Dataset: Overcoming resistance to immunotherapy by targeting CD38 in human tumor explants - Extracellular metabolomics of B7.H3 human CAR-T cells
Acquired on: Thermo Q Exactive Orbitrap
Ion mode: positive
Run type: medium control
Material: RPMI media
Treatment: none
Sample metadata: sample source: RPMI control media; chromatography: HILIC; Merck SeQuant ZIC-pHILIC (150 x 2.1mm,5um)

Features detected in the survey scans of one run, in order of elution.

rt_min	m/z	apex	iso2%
1.76	360.181	9.1e5	-
1.76	473.265	7.7e5	-
1.76	380.280	7.4e5	-
1.76	383.219	7.2e5	-
1.76	295.118	6.3e5	-
1.76	535.217	6.1e5	-
1.76	743.279	4.4e5	-
1.76	442.211	3.6e5	-
1.76	149.053	3.6e5	-
1.78	536.213	2.5e6	-
1.78	437.194	2.2e6	-
1.78	105.034	1.9e6	-
1.78	387.193	1.8e6	-
1.78	362.290	1.7e6	-
1.78	458.235	1.6e6	-
1.78	135.081	1.6e6	-
1.78	484.191	1.5e6	-
1.78	329.005	1.2e6	-
1.78	327.008	1.1e6	-
1.78	327.232	1.0e6	-
1.78	243.183	7.6e5	-
1.78	453.168	7.2e5	-
1.78	353.079	6.0e5	-
1.78	338.254	5.6e5	-
1.78	107.086	4.9e5	-
1.78	299.222	4.6e5	-
1.78	354.264	4.3e5	-
1.78	369.263	3.8e5	-
1.78	596.364	3.6e5	-
1.80	345.242	5.2e5	-
1.80	301.216	5.1e5	-
1.80	518.276	4.7e5	-
1.80	149.066	4.4e5	-
1.80	519.186	4.3e5	-
1.80	149.065	4.1e5	-
1.82	85.076	1.0e6	-
1.82	299.162	5.9e5	-
1.84	441.208	1.3e6	-
1.84	171.138	9.9e5	-
1.84	319.227	7.8e5	-
